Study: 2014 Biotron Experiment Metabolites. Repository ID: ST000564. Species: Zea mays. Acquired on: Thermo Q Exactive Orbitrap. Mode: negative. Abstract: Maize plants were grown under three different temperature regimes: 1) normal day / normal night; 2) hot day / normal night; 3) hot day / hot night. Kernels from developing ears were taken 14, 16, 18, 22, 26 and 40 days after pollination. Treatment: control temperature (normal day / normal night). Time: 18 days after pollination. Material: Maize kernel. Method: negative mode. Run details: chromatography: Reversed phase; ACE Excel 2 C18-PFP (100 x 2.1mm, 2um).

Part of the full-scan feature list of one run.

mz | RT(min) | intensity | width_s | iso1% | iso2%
88.9875 | 6.19 | 4.1e6 | 7 | - | -
91.0031 | 6.25 | 7.2e6 | 32 | - | -
282.0839 | 6.37 | 8.8e5 | 4 | 9 | 1
88.9875 | 6.42 | 2.9e6 | 4 | - | -
96.9692 | 6.50 | 8.9e5 | 479 | - | -
536.1115 | 6.63 | 5.9e5 | 4 | 21 | 7
161.0820 | 6.69 | 1.9e6 | 5 | 8 | 1
229.0691 | 6.69 | 6.0e5 | 5 | 8 | -
218.1032 | 6.74 | 1.2e6 | 4 | 11 | 1
91.0031 | 6.80 | 7.7e6 | 43 | - | -
146.9386 | 6.89 | 5.4e5 | 548 | - | -
164.9569 | 7.06 | 7.5e5 | 593 | - | -
91.0032 | 7.14 | 7.8e6 | 13 | - | -
323.1344 | 7.17 | 3.6e6 | 4 | 14 | 2
391.1222 | 7.17 | 7.6e5 | 4 | 17 | 4
359.0976 | 7.24 | 7.7e5 | 4 | 16 | 4
313.0929 | 7.24 | 6.0e5 | 4 | 16 | 3
91.0032 | 7.29 | 8.0e6 | 8 | - | -
154.9740 | 7.44 | 5.8e5 | 490 | - | -
342.0870 | 7.44 | 1.0e6 | 4 | 12 | 5
190.9281 | 7.46 | 9.9e5 | 549 | - | -
91.0031 | 7.53 | 8.5e6 | 17 | 2 | 1
175.0612 | 7.53 | 2.3e6 | 4 | 8 | 1
504.0732 | 7.58 | 5.6e5 | 6 | 21 | 6
293.1241 | 7.58 | 4.4e5 | 4 | 13 | -
368.0984 | 7.59 | 1.6e7 | 4 | 18 | 3
436.0859 | 7.59 | 3.9e6 | 5 | 19 | 4
737.2048 | 7.59 | 4.8e5 | 3 | 36 | 10
458.0674 | 7.59 | 4.8e5 | 5 | 21 | 4
323.1344 | 7.59 | 4.6e5 | 5 | 15 | 3
91.0031 | 7.62 | 8.4e6 | 2 | - | -
359.0976 | 7.67 | 6.4e5 | 5 | 19 | 2
293.1241 | 7.71 | 4.3e5 | 5 | 14 | -
274.0887 | 7.72 | 8.0e5 | 5 | 13 | -
271.0698 | 7.73 | 5.0e5 | 4 | 12 | -
337.1499 | 7.75 | 4.7e5 | 4 | 16 | 3
336.1085 | 7.85 | 1.1e6 | 4 | 18 | 3
382.1135 | 7.85 | 7.1e6 | 4 | 19 | 3
450.1012 | 7.85 | 1.5e6 | 4 | 19 | 4
372.0848 | 7.85 | 4.5e5 | 4 | 17 | 30
544.1662 | 7.86 | 1.0e7 | 4 | 26 | 6
91.0031 | 7.86 | 8.6e6 | 16 | - | -
612.1555 | 7.86 | 2.4e6 | 4 | 27 | 6
498.1623 | 7.86 | 1.1e6 | 4 | 24 | 6
680.1407 | 7.86 | 6.7e5 | 4 | 27 | 8
534.1380 | 7.86 | 4.6e5 | 4 | 27 | 31
514.1560 | 7.90 | 3.0e6 | 4 | 23 | 5
582.1438 | 7.90 | 7.9e5 | 4 | 26 | 6
206.0457 | 8.02 | 7.9e6 | 4 | 12 | 1
274.0327 | 8.02 | 1.4e6 | 4 | 13 | 1
131.0713 | 8.09 | 4.3e5 | 5 | - | -
112.9988 | 8.11 | 4.5e5 | 248 | - | -
91.0031 | 8.14 | 9.3e6 | 15 | 2 | -
514.1561 | 8.15 | 1.3e7 | 4 | 24 | 5
582.1436 | 8.15 | 3.2e6 | 5 | 25 | 6
650.1313 | 8.15 | 7.0e5 | 5 | 28 | 8
504.1275 | 8.15 | 6.6e5 | 4 | 25 | 34
468.1501 | 8.16 | 3.1e6 | 4 | 22 | 5
544.1659 | 8.18 | 1.7e6 | 4 | 28 | 7
612.1546 | 8.18 | 4.2e5 | 5 | 27 | 8
91.0031 | 8.18 | 8.3e6 | 3 | - | -
356.0989 | 8.20 | 4.2e5 | 4 | 17 | -
382.1135 | 8.21 | 6.6e6 | 5 | 19 | 3
336.1085 | 8.21 | 1.4e6 | 4 | 16 | 2
450.1013 | 8.21 | 1.0e6 | 5 | 22 | 4
91.0031 | 8.22 | 8.4e6 | 2 | 2 | -
91.0031 | 8.25 | 8.2e6 | 3 | - | -
385.1137 | 8.28 | 9.8e5 | 5 | 18 | -
307.1401 | 8.29 | 7.2e5 | 5 | 17 | 2
418.0982 | 8.29 | 1.6e6 | 5 | 16 | 4
372.0937 | 8.29 | 1.4e6 | 4 | 16 | 3
440.0801 | 8.29 | 7.9e5 | 5 | 17 | 3
514.1561 | 8.31 | 5.9e6 | 5 | 24 | 5
582.1438 | 8.31 | 1.4e6 | 5 | 26 | 6
91.0031 | 8.39 | 8.7e6 | 20 | - | -
190.0509 | 8.55 | 7.1e6 | 5 | 11 | -
258.0379 | 8.55 | 1.1e6 | 5 | 12 | 1
382.1136 | 8.59 | 5.9e5 | 10 | 20 | -
544.1657 | 8.60 | 4.6e5 | 5 | 28 | 7
173.0817 | 8.67 | 7.2e5 | 5 | 9 | -
385.1138 | 8.71 | 4.7e5 | 4 | 20 | -
91.0031 | 8.75 | 8.6e6 | 7 | - | -
242.9434 | 8.78 | 1.5e6 | 378 | - | -
174.9558 | 8.79 | 5.1e6 | 567 | - | -
220.0614 | 8.95 | 1.7e6 | 5 | 11 | -
310.9309 | 9.09 | 6.1e5 | 261 | - | -
91.0031 | 9.17 | 8.8e6 | 31 | 2 | -
102.9565 | 9.24 | 6.0e5 | 540 | - | -
187.0975 | 9.33 | 1.9e6 | 5 | 9 | 1
209.0791 | 9.33 | 4.9e5 | 5 | 10 | -
343.1758 | 9.60 | 9.1e6 | 4 | 18 | 2
389.1815 | 9.60 | 3.3e6 | 4 | 20 | 3
411.1636 | 9.60 | 2.8e6 | 4 | 18 | 3
479.1512 | 9.60 | 7.7e5 | 5 | 20 | 4
91.0031 | 9.61 | 8.9e6 | 29 | 2 | -
112.9987 | 9.80 | 4.3e5 | 141 | - | -
182.9884 | 10.03 | 1.3e6 | 43 | - | -
230.9858 | 10.22 | 5.5e5 | 7 | 5 | -
294.9820 | 10.23 | 7.0e5 | 7 | - | -
456.2595 | 10.28 | 1.1e7 | 4 | 26 | 4
91.0031 | 10.28 | 9.2e6 | 48 | 2 | -
524.2463 | 10.28 | 2.6e6 | 4 | 25 | 5
592.2350 | 10.28 | 6.2e5 | 5 | 31 | 7
196.0248 | 10.38 | 9.7e5 | 9 | 9 | -
539.1674 | 10.41 | 1.4e6 | 5 | 29 | 7
329.2330 | 10.64 | 6.6e5 | 7 | 21 | 3
181.0870 | 10.64 | 5.4e5 | 5 | 11 | -
242.1759 | 10.69 | 1.0e6 | 4 | 15 | 1
180.9728 | 10.83 | 2.3e6 | 479 | 4 | -
324.2173 | 10.92 | 7.8e5 | 4 | 19 | 3
91.0031 | 10.93 | 9.4e6 | 64 | - | -
344.9783 | 10.97 | 6.6e5 | 7 | 7 | -
329.2330 | 11.18 | 7.9e5 | 6 | 20 | 3
179.0712 | 11.23 | 1.0e6 | 6 | 9 | -
271.0614 | 11.24 | 4.2e5 | 5 | 17 | -
213.0150 | 11.29 | 1.9e6 | 8 | 8 | 1
301.0718 | 11.34 | 2.7e6 | 5 | 17 | 2
316.9479 | 11.38 | 7.8e5 | 436 | - | -
112.9854 | 11.54 | 2.0e7 | 651 | - | -
248.9602 | 11.54 | 1.9e6 | 442 | - | -
243.1600 | 11.63 | 4.4e5 | 4 | 13 | -
394.9747 | 11.65 | 4.4e5 | 9 | 8 | -
329.2329 | 11.77 | 8.2e5 | 6 | 20 | 3
861.2450 | 11.77 | 5.5e5 | 5 | 47 | 14
681.4210 | 11.84 | 6.0e5 | 4 | 40 | 10
91.0031 | 11.86 | 8.5e6 | 4 | - | -
91.0031 | 11.97 | 8.8e6 | 11 | - | -
91.0031 | 12.09 | 8.7e6 | 9 | - | -
293.1753 | 12.22 | 4.1e6 | 5 | 19 | 2
361.1636 | 12.22 | 8.5e5 | 5 | 22 | 3
309.1706 | 12.28 | 4.9e5 | 5 | 16 | 2
91.0031 | 12.35 | 8.6e6 | 22 | - | -
595.2881 | 12.43 | 1.5e6 | 4 | 31 | 7
407.0411 | 12.45 | 3.5e6 | 7 | 18 | -
164.9569 | 12.48 | 4.7e5 | 84 | - | -
595.2882 | 12.59 | 7.2e5 | 4 | 31 | 7
309.1706 | 12.61 | 4.3e5 | 6 | 20 | -
239.1290 | 12.72 | 6.3e5 | 5 | 12 | -
333.1349 | 12.79 | 7.3e5 | 5 | 16 | 4
265.1479 | 12.80 | 6.5e6 | 7 | 14 | 5
91.0031 | 12.80 | 8.6e6 | 15 | 2 | -
91.0031 | 12.83 | 8.1e6 | 2 | - | -
723.3812 | 12.83 | 1.7e6 | 4 | 38 | 9
562.3150 | 12.85 | 5.5e5 | 5 | 31 | 7
91.0031 | 12.85 | 8.7e6 | 2 | 2 | -
293.1753 | 12.87 | 7.7e6 | 4 | 19 | 2
269.1309 | 12.87 | 9.7e5 | 25 | 15 | -
361.1636 | 12.87 | 8.0e5 | 5 | 20 | 4
315.2541 | 12.89 | 1.7e6 | 5 | 21 | 2
91.0031 | 12.93 | 8.3e6 | 5 | 2 | -
91.0031 | 12.99 | 8.3e6 | 8 | 2 | -
476.2788 | 13.00 | 1.5e6 | 4 | 25 | 4
723.3812 | 13.02 | 1.9e6 | 4 | 39 | 10
507.2730 | 13.05 | 1.2e6 | 6 | 29 | 6
315.2541 | 13.07 | 1.6e6 | 5 | 19 | 2
91.0031 | 13.16 | 8.3e6 | 8 | - | -
476.2787 | 13.16 | 5.0e6 | 5 | 26 | 4
544.2648 | 13.16 | 8.7e5 | 5 | 27 | 6
309.1742 | 13.23 | 1.8e6 | 5 | 16 | -
224.0926 | 13.28 | 2.7e6 | 6 | 12 | 1
91.0032 | 13.33 | 8.3e6 | 2 | - | -
633.3220 | 13.34 | 5.4e5 | 7 | 23 | 5
700.3044 | 13.34 | 5.1e5 | 7 | 33 | 8
564.3313 | 13.36 | 1.1e7 | 6 | 31 | 7
91.0031 | 13.36 | 8.3e6 | 5 | - | -
632.3179 | 13.36 | 1.7e6 | 7 | - | -
353.2007 | 13.38 | 9.7e5 | 4 | 18 | 5
194.0818 | 13.40 | 7.2e6 | 5 | 11 | -
397.2267 | 13.46 | 5.0e5 | 4 | 19 | 4
91.0031 | 13.47 | 8.2e6 | 5 | - | -
91.0031 | 13.51 | 7.8e6 | 4 | - | -
311.1680 | 13.54 | 5.7e5 | 10 | 19 | 5
91.0031 | 13.57 | 8.0e6 | 6 | - | -
452.2783 | 13.57 | 4.4e6 | 5 | 22 | 4
520.2646 | 13.57 | 7.1e5 | 4 | 26 | 5
483.2734 | 13.63 | 2.0e6 | 7 | 24 | -
277.1439 | 13.66 | 7.4e5 | 5 | 18 | 2
433.2365 | 13.66 | 6.3e5 | 13 | - | -
91.0031 | 13.67 | 7.7e6 | 7 | - | -
561.3267 | 13.67 | 5.7e5 | 4 | 32 | 7
229.0090 | 13.68 | 1.1e6 | 5 | 8 | -
91.0031 | 13.83 | 7.8e6 | 6 | - | -
540.3299 | 13.84 | 9.5e6 | 7 | 28 | 5
608.3168 | 13.84 | 1.5e6 | 7 | 31 | 6
676.3040 | 13.85 | 4.4e5 | 7 | 31 | 8
91.0031 | 13.89 | 7.8e6 | 7 | - | -
409.0366 | 13.90 | 3.0e6 | 9 | 19 | 6
293.1788 | 13.90 | 3.6e6 | 6 | 15 | 4
91.0031 | 14.03 | 7.5e6 | 6 | - | -
566.3457 | 14.04 | 6.6e5 | 7 | 31 | 6
91.0031 | 14.07 | 7.3e6 | 2 | - | -
221.1547 | 14.08 | 4.4e6 | 5 | 16 | 1
325.1838 | 14.12 | 7.1e5 | 10 | - | -
91.0031 | 14.18 | 7.5e6 | 4 | - | -
91.0031 | 14.28 | 7.4e6 | 9 | - | -
337.2054 | 14.29 | 7.2e5 | 5 | 18 | 1
233.1544 | 14.33 | 5.5e5 | 5 | 15 | -
339.1991 | 14.33 | 4.9e5 | 20 | - | -
91.0031 | 14.35 | 7.2e6 | 3 | - | -
91.0031 | 14.39 | 7.1e6 | 1 | - | -
91.0031 | 14.40 | 7.2e6 | 7 | - | -
985.6100 | 14.50 | 3.4e6 | 36 | 59 | 20
91.0031 | 14.52 | 7.1e6 | 2 | - | -
91.0031 | 14.55 | 7.0e6 | 1 | - | -
91.0031 | 14.58 | 7.0e6 | 6 | - | -
91.0032 | 14.65 | 6.7e6 | 2 | - | -
295.2271 | 14.72 | 8.7e5 | 5 | 20 | -
91.0031 | 14.75 | 6.8e6 | 3 | - | -
91.0031 | 14.82 | 6.8e6 | 4 | - | -
91.0031 | 14.84 | 7.0e6 | 4 | - | -
835.5243 | 14.90 | 6.0e5 | 146 | - | -
901.5042 | 14.90 | 4.2e5 | 150 | - | -
91.0031 | 14.91 | 6.7e6 | 3 | - | -
91.0031 | 14.94 | 6.7e6 | 1 | - | -
91.0031 | 14.97 | 6.6e6 | 3 | - | -
311.2018 | 14.97 | 8.1e5 | 5 | 23 | 3
833.5164 | 14.97 | 4.1e6 | 138 | - | -
834.5216 | 15.01 | 2.1e6 | 137 | - | -
91.0031 | 15.02 | 6.2e6 | 1 | - | -
91.0031 | 15.08 | 6.5e6 | 9 | - | -
959.5975 | 15.17 | 6.2e5 | 21 | 58 | -
91.0031 | 15.18 | 6.6e6 | 11 | - | -
91.0031 | 15.19 | 6.2e6 | 1 | - | -
91.0031 | 15.32 | 6.4e6 | 4 | - | -
250.1445 | 15.35 | 6.6e5 | 5 | 13 | -
91.0031 | 15.40 | 6.4e6 | 5 | - | -
91.0031 | 15.46 | 6.3e6 | 5 | - | -
91.0031 | 15.51 | 6.2e6 | 4 | - | -
295.2271 | 15.52 | 4.2e5 | 7 | 19 | -
91.0031 | 15.54 | 6.1e6 | 1 | - | -
91.0031 | 15.58 | 6.1e6 | 3 | - | -
91.0031 | 15.61 | 6.1e6 | 2 | - | -
91.0031 | 15.65 | 6.1e6 | 5 | - | -
826.5588 | 15.68 | 2.6e6 | 132 | 50 | -
91.0031 | 15.72 | 6.0e6 | 6 | - | -
828.5681 | 15.76 | 4.4e5 | 120 | 21 | -
91.0031 | 15.91 | 6.1e6 | 9 | - | -
91.0031 | 16.01 | 5.9e6 | 10 | - | -
823.5579 | 16.02 | 5.1e5 | 27 | 52 | -
91.0032 | 16.12 | 5.6e6 | 2 | - | -
91.0031 | 16.16 | 5.4e6 | 1 | - | -
91.0031 | 16.24 | 5.8e6 | 8 | - | -
91.0031 | 16.27 | 5.9e6 | 5 | - | -
91.0031 | 16.38 | 5.6e6 | 3 | - | -
91.0031 | 16.40 | 5.7e6 | 2 | - | -
279.2329 | 16.41 | 9.3e5 | 6 | 19 | 2
91.0031 | 16.44 | 5.8e6 | 4 | - | -
91.0031 | 16.58 | 6.1e6 | 6 | - | -
786.5748 | 16.64 | 2.0e6 | 14 | 45 | 13
91.0031 | 16.66 | 6.5e6 | 6 | - | -
91.0031 | 16.75 | 6.8e6 | 5 | - | -
91.0031 | 16.77 | 6.8e6 | 1 | - | -
91.0031 | 16.81 | 7.4e6 | 3 | - | -
91.0031 | 16.85 | 7.3e6 | 2 | - | -
806.4940 | 16.86 | 1.2e6 | 15 | 49 | -
738.5065 | 16.88 | 8.9e6 | 15 | 48 | 13
91.0031 | 16.89 | 7.6e6 | 3 | - | -
91.0031 | 16.92 | 7.8e6 | 6 | - | -
91.0032 | 17.01 | 7.4e6 | 2 | - | -
83.0246 | 17.01 | 1.4e7 | 1 | 3 | -
106.0409 | 17.01 | 8.8e6 | 1 | - | -
131.0362 | 17.02 | 1.1e7 | 4 | 7 | 2
110.0358 | 17.02 | 4.5e6 | 3 | - | -
107.0360 | 17.02 | 4.1e6 | 3 | - | -
122.0359 | 17.02 | 4.0e6 | 4 | - | -
108.0201 | 17.02 | 3.2e6 | 3 | 4 | -
145.0517 | 17.02 | 3.1e6 | 5 | 7 | -
133.0519 | 17.02 | 2.0e6 | 4 | 7 | -
158.0471 | 17.02 | 1.5e6 | 3 | 8 | 17
170.0471 | 17.02 | 1.4e6 | 3 | 7 | 10
119.0362 | 17.02 | 1.3e6 | 4 | 6 | 25
147.0310 | 17.02 | 1.1e6 | 3 | 5 | -
120.0566 | 17.02 | 1.1e6 | 5 | 8 | -
159.0311 | 17.02 | 1.0e6 | 3 | - | -
172.0625 | 17.02 | 1.0e6 | 3 | 11 | -
95.0247 | 17.02 | 9.4e5 | 5 | - | -
149.0467 | 17.02 | 9.2e5 | 3 | - | -
146.0359 | 17.02 | 8.9e5 | 4 | - | -
161.0466 | 17.02 | 8.9e5 | 3 | 8 | -
135.0312 | 17.02 | 8.8e5 | 2 | - | -
132.0565 | 17.02 | 8.2e5 | 6 | 11 | 17
159.0674 | 17.02 | 7.9e5 | 4 | 9 | -
146.0471 | 17.02 | 7.8e5 | 4 | - | -
132.0312 | 17.02 | 7.2e5 | 3 | - | -
184.0624 | 17.02 | 6.9e5 | 4 | 10 | -
121.0518 | 17.02 | 6.0e5 | 4 | - | -
145.0155 | 17.02 | 5.8e5 | 4 | - | -
124.0515 | 17.02 | 5.6e5 | 9 | - | -
109.0405 | 17.02 | 5.1e5 | 6 | - | -
173.0465 | 17.02 | 5.0e5 | 3 | - | -
123.0312 | 17.02 | 4.9e5 | 2 | - | -
124.0152 | 17.02 | 4.9e5 | 2 | - | -
147.0674 | 17.02 | 4.6e5 | 3 | - | -
160.0626 | 17.02 | 4.5e5 | 3 | - | -
133.0155 | 17.02 | 4.4e5 | 3 | - | -
148.0514 | 17.02 | 4.2e5 | 3 | - | -
116.0253 | 17.02 | 1.3e7 | 7 | 7 | 3
92.0250 | 17.02 | 8.7e6 | 6 | 4 | 1
90.0093 | 17.02 | 7.8e6 | 3 | 4 | 2
117.0205 | 17.02 | 6.8e6 | 5 | 5 | 20
141.0206 | 17.02 | 4.1e6 | 5 | 6 | -
130.0410 | 17.02 | 3.9e6 | 7 | 7 | 20
120.0202 | 17.02 | 2.8e6 | 10 | - | -
143.0361 | 17.02 | 2.6e6 | 5 | 8 | 15
155.0361 | 17.02 | 2.5e6 | 6 | 7 | 7
157.0516 | 17.02 | 2.4e6 | 5 | 8 | 16
144.0440 | 17.02 | 2.3e6 | 7 | 7 | -
104.0252 | 17.02 | 2.3e6 | 7 | 5 | 12
134.0360 | 17.02 | 1.9e6 | 5 | 5 | 5
118.0046 | 17.02 | 1.9e6 | 5 | 4 | -
121.0281 | 17.02 | 1.8e6 | 5 | - | -
132.0202 | 17.02 | 1.7e6 | 4 | 8 | -
130.0283 | 17.02 | 1.6e6 | 7 | - | -
156.0314 | 17.02 | 1.5e6 | 5 | 6 | -
142.0157 | 17.02 | 1.5e6 | 5 | - | -
128.0127 | 17.02 | 1.3e6 | 7 | - | -
107.0248 | 17.02 | 1.3e6 | 7 | 6 | 26
102.0095 | 17.02 | 1.1e6 | 12 | 7 | -
144.0202 | 17.02 | 9.4e5 | 6 | - | -
104.0126 | 17.02 | 8.5e5 | 7 | - | -
168.0315 | 17.02 | 7.8e5 | 5 | 12 | 20
182.0471 | 17.02 | 7.8e5 | 5 | 10 | 18
167.0360 | 17.02 | 7.4e5 | 7 | - | -
107.0123 | 17.02 | 7.1e5 | 4 | - | -
154.0285 | 17.02 | 6.9e5 | 7 | - | -
167.9391 | 17.02 | 6.9e5 | 4 | 12 | 17
80.0010 | 17.02 | 6.6e5 | 11 | - | -
144.0313 | 17.02 | 6.4e5 | 3 | - | -
193.9421 | 17.02 | 6.2e5 | 4 | - | -
158.0359 | 17.02 | 5.7e5 | 5 | - | -
136.0515 | 17.02 | 5.6e5 | 4 | - | -
93.0202 | 17.02 | 5.4e5 | 5 | - | -
80.0248 | 17.02 | 5.2e5 | 5 | - | -
152.9392 | 17.02 | 5.0e5 | 6 | - | -
150.0307 | 17.02 | 5.0e5 | 6 | - | -
129.0207 | 17.02 | 4.9e5 | 6 | - | -
212.9368 | 17.02 | 4.8e5 | 4 | - | -
196.0625 | 17.02 | 4.8e5 | 4 | 12 | -
149.9523 | 17.02 | 4.7e5 | 4 | - | -
94.0042 | 17.02 | 4.7e5 | 7 | - | -
181.0517 | 17.02 | 4.4e5 | 6 | - | -
109.0041 | 17.02 | 4.3e5 | 7 | - | -
128.0254 | 17.03 | 1.5e6 | 10 | 7 | -
169.0390 | 17.03 | 4.6e5 | 5 | - | -
108.0565 | 17.03 | 4.4e5 | 6 | - | -
118.0410 | 17.04 | 5.4e6 | 7 | 6 | -
114.0097 | 17.04 | 2.1e6 | 7 | - | -
129.0332 | 17.04 | 2.0e6 | 7 | 8 | -
142.0410 | 17.04 | 1.4e6 | 7 | 9 | 15
142.0282 | 17.04 | 8.3e5 | 7 | - | -
169.0516 | 17.04 | 8.0e5 | 6 | 13 | 30
127.0176 | 17.04 | 6.2e5 | 2 | - | -
168.0439 | 17.04 | 5.4e5 | 7 | 10 | -
143.0486 | 17.04 | 4.3e5 | 7 | - | -
103.0173 | 17.04 | 2.8e6 | 11 | 6 | -
105.0330 | 17.04 | 2.3e6 | 7 | - | -
119.0488 | 17.04 | 1.6e6 | 9 | - | -
140.0253 | 17.04 | 1.5e6 | 10 | 7 | -
124.0277 | 17.04 | 9.9e5 | 6 | 6 | -
148.9447 | 17.04 | 7.6e5 | 6 | - | -
144.0564 | 17.04 | 6.6e5 | 7 | 11 | -
158.0594 | 17.04 | 5.0e5 | 6 | - | -
154.0408 | 17.04 | 4.3e5 | 9 | - | -
145.0281 | 17.04 | 4.3e5 | 7 | - | -
93.0089 | 17.05 | 1.7e6 | 7 | - | -
79.0170 | 17.05 | 5.9e5 | 11 | - | -
78.9182 | 17.06 | 5.9e5 | 11 | - | -
88.0062 | 17.06 | 5.0e5 | 3 | - | -
91.0296 | 17.07 | 1.8e6 | 11 | - | -
120.0441 | 17.07 | 7.8e5 | 11 | 7 | -
117.0331 | 17.07 | 1.3e6 | 11 | - | -
115.0300 | 17.07 | 1.2e6 | 11 | - | -
79.0295 | 17.07 | 1.0e6 | 9 | - | -
113.0144 | 17.07 | 8.2e5 | 13 | 7 | 19
127.0174 | 17.07 | 6.0e5 | 7 | 9 | -
121.0042 | 17.07 | 4.7e5 | 10 | - | -
89.0140 | 17.08 | 4.4e6 | 13 | 5 | -
102.0220 | 17.08 | 4.7e5 | 13 | - | -
111.0199 | 17.08 | 4.2e5 | 46 | - | -
80.9162 | 17.09 | 5.9e5 | 11 | - | -
78.0217 | 17.09 | 5.2e5 | 10 | - | -
88.0062 | 17.17 | 7.5e5 | 10 | - | -
